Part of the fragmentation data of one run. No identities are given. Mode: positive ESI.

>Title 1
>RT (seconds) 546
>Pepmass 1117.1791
#mass;RelativeIntensity
165.819;9
172.115;50
226.950;19
471.105;100
471.222;9
472.106;23
472.163;10
473.102;80
474.092;14
502.948;9
END

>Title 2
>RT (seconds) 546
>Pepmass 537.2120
#mass;RelativeIntensity
129.988;81
144.925;82
162.943;89
226.956;100
242.925;84
369.211;72
388.158;72
449.217;79
505.268;74
533.827;96
END

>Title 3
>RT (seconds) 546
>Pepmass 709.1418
#mass;RelativeIntensity
158.964;78
226.948;100
227.959;38
242.925;53
305.929;42
315.058;54
355.161;42
436.285;38
705.505;54
707.448;65
END

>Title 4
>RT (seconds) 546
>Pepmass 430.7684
#mass;RelativeIntensity
103.085;39
157.013;36
158.964;85
219.234;37
226.948;37
291.096;29
309.277;35
311.290;81
312.295;100
429.188;26
END

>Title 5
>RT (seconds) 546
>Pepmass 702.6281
#mass;RelativeIntensity
147.116;6
158.965;41
208.949;6
226.769;7
226.950;100
305.080;7
362.920;13
482.272;6
639.424;7
669.987;11
END

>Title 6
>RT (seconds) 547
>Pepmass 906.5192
#mass;RelativeIntensity
158.964;20
226.951;100
242.939;12
286.132;10
321.142;10
362.923;32
364.936;10
430.910;31
538.409;12
565.124;14
END

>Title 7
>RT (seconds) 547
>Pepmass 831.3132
#mass;RelativeIntensity
197.983;56
218.919;60
226.952;100
357.148;69
362.927;68
589.357;67
604.543;58
608.342;71
719.474;73
797.278;60
END

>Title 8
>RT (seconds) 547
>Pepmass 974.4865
#mass;RelativeIntensity
158.964;9
226.951;100
294.941;13
352.802;9
362.926;40
362.977;10
411.141;9
430.907;20
498.903;22
566.879;12
END

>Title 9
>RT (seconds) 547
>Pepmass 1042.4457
#mass;RelativeIntensity
144.889;14
158.962;15
226.950;100
294.932;13
298.915;16
362.930;54
379.934;12
400.134;12
430.910;93
636.880;12
END

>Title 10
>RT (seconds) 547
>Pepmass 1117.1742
#mass;RelativeIntensity
116.057;17
128.143;18
158.962;23
172.115;44
226.947;21
471.102;100
472.105;37
473.101;68
474.110;31
475.101;15
END

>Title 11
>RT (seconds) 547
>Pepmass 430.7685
#mass;RelativeIntensity
109.114;19
116.027;20
156.991;18
158.962;100
214.116;17
226.954;16
311.292;67
346.424;17
382.339;20
399.216;14
END

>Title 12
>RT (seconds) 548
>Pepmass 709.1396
#mass;RelativeIntensity
158.961;63
216.919;47
226.950;100
325.315;49
371.163;63
377.026;43
430.923;52
465.378;50
705.542;71
706.540;48
END

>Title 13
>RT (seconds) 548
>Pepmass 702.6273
#mass;RelativeIntensity
134.826;8
158.962;34
226.952;100
242.928;7
321.071;7
362.924;31
430.920;8
633.431;10
698.965;8
700.471;13
END

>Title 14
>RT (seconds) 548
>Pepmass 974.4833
#mass;RelativeIntensity
158.963;25
177.853;14
226.951;100
294.954;18
362.925;35
380.927;14
430.916;58
431.910;22
431.925;18
972.676;15
END

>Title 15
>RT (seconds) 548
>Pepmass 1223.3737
#mass;RelativeIntensity
409.145;13
411.147;11
577.331;100
578.338;31
579.334;70
580.332;12
581.334;9
709.386;21
710.391;13
711.388;12
END

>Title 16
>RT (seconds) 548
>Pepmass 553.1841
#mass;RelativeIntensity
321.903;42
337.847;44
483.261;34
531.362;37
548.766;31
550.626;85
551.320;38
551.365;100
551.408;44
551.641;81
END

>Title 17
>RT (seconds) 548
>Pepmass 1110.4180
#mass;RelativeIntensity
172.120;28
226.952;100
228.959;35
362.924;81
363.929;45
430.914;88
515.851;31
558.850;27
566.886;41
1006.041;34
END

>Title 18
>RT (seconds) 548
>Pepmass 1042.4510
#mass;RelativeIntensity
158.962;26
158.982;17
226.953;100
355.436;19
362.926;37
419.204;16
430.911;75
434.895;16
498.899;19
799.547;17
END

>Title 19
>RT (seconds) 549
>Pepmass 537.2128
#mass;RelativeIntensity
106.952;81
128.964;88
226.955;73
253.267;83
281.055;76
341.063;83
353.087;78
369.210;73
370.247;78
431.862;100
END

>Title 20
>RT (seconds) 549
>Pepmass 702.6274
#mass;RelativeIntensity
135.007;13
157.950;11
158.963;56
184.169;14
226.952;100
228.953;10
250.144;11
274.148;11
294.932;15
362.959;13
END

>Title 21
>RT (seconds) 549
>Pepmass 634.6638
#mass;RelativeIntensity
140.966;16
158.964;46
159.977;13
226.953;100
281.937;15
294.929;16
304.119;14
436.980;16
591.951;14
633.075;18
END

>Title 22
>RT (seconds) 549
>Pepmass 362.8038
#mass;RelativeIntensity
103.051;66
109.102;100
142.145;87
150.032;70
158.965;77
226.952;79
275.768;77
291.185;64
303.190;83
361.249;79
END

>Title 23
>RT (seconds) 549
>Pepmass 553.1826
#mass;RelativeIntensity
162.941;59
231.895;46
298.346;88
436.980;47
471.987;46
491.932;59
528.626;61
550.631;72
551.406;100
551.635;100
END

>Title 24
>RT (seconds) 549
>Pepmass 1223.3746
#mass;RelativeIntensity
226.953;12
240.958;16
409.148;30
411.143;13
577.336;100
578.336;35
579.333;45
580.341;20
709.384;34
711.380;15
END

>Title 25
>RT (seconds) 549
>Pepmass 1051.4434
#mass;RelativeIntensity
226.954;4
537.397;100
538.399;30
539.396;14
END

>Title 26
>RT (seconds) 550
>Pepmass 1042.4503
#mass;RelativeIntensity
158.967;35
226.949;100
242.930;34
362.926;57
430.912;52
498.904;31
537.375;29
537.412;38
566.893;58
634.883;31
END

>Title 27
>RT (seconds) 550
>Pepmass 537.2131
#mass;RelativeIntensity
127.038;96
135.963;81
136.110;81
230.110;80
279.815;76
349.070;94
371.168;100
513.619;83
534.366;78
535.370;87
END

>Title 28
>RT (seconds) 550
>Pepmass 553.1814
#mass;RelativeIntensity
106.948;53
158.969;74
298.347;47
337.115;46
550.636;87
550.644;85
551.108;48
551.361;70
551.394;67
551.639;100
END

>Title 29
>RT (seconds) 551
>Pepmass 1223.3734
#mass;RelativeIntensity
240.959;11
409.147;20
411.146;11
577.334;100
578.335;43
579.331;42
580.338;19
709.380;26
710.387;9
711.383;10
END

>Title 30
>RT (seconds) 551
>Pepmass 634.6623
#mass;RelativeIntensity
158.965;72
176.066;20
182.789;18
226.951;100
228.949;21
362.922;18
407.285;26
463.198;18
545.200;19
632.373;19
END

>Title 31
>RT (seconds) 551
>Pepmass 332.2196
#mass;RelativeIntensity
149.131;33
180.870;32
240.270;100
241.271;20
319.123;45
END

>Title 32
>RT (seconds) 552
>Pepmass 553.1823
#mass;RelativeIntensity
128.957;43
129.989;35
165.067;40
191.143;42
262.870;36
283.263;43
500.786;38
550.630;100
551.347;36
551.638;44
END

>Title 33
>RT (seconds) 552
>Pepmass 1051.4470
#mass;RelativeIntensity
226.944;3
537.394;100
538.397;35
539.395;11
540.396;4
END

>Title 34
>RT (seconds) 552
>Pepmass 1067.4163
#mass;RelativeIntensity
113.045;11
228.946;11
322.863;12
537.396;31
537.451;13
539.378;12
551.412;47
553.367;100
554.370;35
555.375;25
END

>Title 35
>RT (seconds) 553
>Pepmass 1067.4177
#mass;RelativeIntensity
374.882;23
478.820;23
535.815;23
537.385;90
538.397;31
539.456;27
551.408;41
553.371;100
554.366;36
555.382;44
END

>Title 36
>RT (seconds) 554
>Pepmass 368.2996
#mass;RelativeIntensity
124.039;77
157.085;100
184.858;10
184.891;81
213.854;71
268.257;56
293.887;75
324.324;50
325.324;77
END

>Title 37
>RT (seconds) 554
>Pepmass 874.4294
#mass;RelativeIntensity
216.909;45
226.953;38
237.861;39
259.910;44
380.879;46
447.914;47
537.387;100
538.404;38
613.723;37
672.742;45
END

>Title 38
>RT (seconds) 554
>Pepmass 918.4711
#mass;RelativeIntensity
186.026;38
226.942;55
242.938;41
249.954;38
306.906;100
417.172;40
677.999;44
678.213;43
720.018;44
916.548;51
END

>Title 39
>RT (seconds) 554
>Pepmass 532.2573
#mass;RelativeIntensity
105.004;77
123.015;100
123.114;65
133.034;61
141.020;53
143.014;62
143.102;56
230.131;58
318.806;68
530.365;62
END

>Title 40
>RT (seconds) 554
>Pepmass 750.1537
#mass;RelativeIntensity
333.061;5
653.317;9
693.351;36
694.350;15
695.350;16
696.343;8
709.379;100
710.380;51
711.377;55
712.379;21
END

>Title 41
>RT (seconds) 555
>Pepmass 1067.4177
#mass;RelativeIntensity
265.967;30
537.377;41
537.393;31
538.405;38
551.409;46
553.363;95
554.371;100
555.367;35
610.689;22
676.710;24
END

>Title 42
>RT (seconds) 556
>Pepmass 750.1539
#mass;RelativeIntensity
387.208;9
653.316;7
693.346;31
694.353;16
695.348;22
696.358;13
709.376;100
710.382;60
711.378;62
712.382;27
END

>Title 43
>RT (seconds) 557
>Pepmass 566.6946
#mass;RelativeIntensity
158.965;39
191.217;50
215.913;39
271.899;38
297.185;48
328.116;48
342.813;44
542.636;58
563.377;100
564.380;39
END

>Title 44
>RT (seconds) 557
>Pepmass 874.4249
#mass;RelativeIntensity
295.937;20
359.128;18
475.494;21
500.914;18
508.224;18
537.392;100
538.388;30
574.358;21
795.536;25
809.569;19
END

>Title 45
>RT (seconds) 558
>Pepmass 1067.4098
#mass;RelativeIntensity
228.955;21
242.940;29
313.187;30
461.746;21
537.398;25
538.387;23
553.380;100
554.355;38
707.665;22
750.851;21
END

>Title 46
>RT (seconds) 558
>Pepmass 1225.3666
#mass;RelativeIntensity
226.954;47
577.336;100
578.340;61
579.323;62
580.335;25
682.557;26
709.367;35
710.360;39
713.384;29
1143.569;27
END

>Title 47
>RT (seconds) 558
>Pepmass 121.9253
#mass;RelativeIntensity
106.065;28
107.073;100
120.070;13
END

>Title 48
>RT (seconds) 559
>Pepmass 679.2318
#mass;RelativeIntensity
133.091;85
158.971;100
177.134;68
328.812;68
334.051;68
398.849;65
419.072;54
454.042;59
538.388;54
655.665;78
END

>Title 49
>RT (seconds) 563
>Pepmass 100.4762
#mass;RelativeIntensity
100.956;100
END

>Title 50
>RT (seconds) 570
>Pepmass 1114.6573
#mass;RelativeIntensity
129.139;9
148.978;13
155.837;11
177.009;11
178.028;11
192.022;10
194.034;100
195.045;13
196.027;37
259.826;10
END

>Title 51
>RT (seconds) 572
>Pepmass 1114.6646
#mass;RelativeIntensity
151.013;12
165.857;12
182.178;11
192.020;14
194.033;100
196.033;42
206.024;13
735.075;15
803.560;12
862.055;11
END

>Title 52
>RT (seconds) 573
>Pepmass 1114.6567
#mass;RelativeIntensity
122.017;12
133.974;10
135.055;9
148.985;9
176.017;9
192.004;8
192.038;9
194.034;100
196.031;47
894.085;9
END

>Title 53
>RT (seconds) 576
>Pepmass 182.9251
#mass;RelativeIntensity
97.968;100
98.935;56
100.972;44
101.955;58
114.951;52
115.926;62
116.974;95
118.941;81
128.957;52
134.009;55
END

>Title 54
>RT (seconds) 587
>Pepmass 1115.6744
#mass;RelativeIntensity
180.923;27
193.024;32
194.034;100
196.032;77
302.143;26
384.048;30
420.855;32
435.325;30
888.685;38
904.639;30
END

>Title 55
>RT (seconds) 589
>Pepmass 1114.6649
#mass;RelativeIntensity
176.028;14
190.008;16
192.022;12
194.035;100
195.028;12
195.051;16
196.034;28
204.024;13
720.783;11
829.552;11
END

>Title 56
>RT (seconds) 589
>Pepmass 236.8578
#mass;RelativeIntensity
97.995;46
127.894;50
132.961;37
165.898;83
167.919;47
170.919;49
177.921;43
178.921;38
201.920;100
227.818;46
END

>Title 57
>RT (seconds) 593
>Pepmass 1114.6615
#mass;RelativeIntensity
176.028;17
192.021;19
194.033;100
195.040;17
196.028;39
197.037;19
782.705;19
824.560;17
857.685;18
869.893;21
END

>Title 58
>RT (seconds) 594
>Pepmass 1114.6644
#mass;RelativeIntensity
147.007;23
176.026;24
194.036;100
195.033;22
196.028;40
197.033;27
200.004;26
459.901;30
469.226;20
938.056;20
END

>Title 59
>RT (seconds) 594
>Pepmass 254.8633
#mass;RelativeIntensity
132.905;58
134.941;57
151.148;47
165.901;49
166.897;44
167.917;47
168.918;56
169.916;50
176.036;48
183.907;100
END

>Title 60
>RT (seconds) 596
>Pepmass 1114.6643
#mass;RelativeIntensity
113.908;16
118.133;15
150.982;19
194.035;100
194.118;16
196.032;40
196.055;19
461.832;13
743.497;13
789.491;15
END

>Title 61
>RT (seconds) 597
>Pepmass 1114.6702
#mass;RelativeIntensity
164.995;27
167.108;25
194.034;100
196.032;55
212.009;28
305.250;28
515.261;31
541.209;35
663.634;26
889.586;28
END

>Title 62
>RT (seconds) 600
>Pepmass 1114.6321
#mass;RelativeIntensity
112.086;39
134.990;45
158.926;34
179.107;29
192.016;44
194.031;64
196.031;100
785.822;27
861.725;40
904.136;36
END

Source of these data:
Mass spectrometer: maXis
Run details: run type: standard; method: Bruker maXis qTOF, positive ESI, C18 reversed phase LC-MS/MS
Study: NIH Natural Products Library
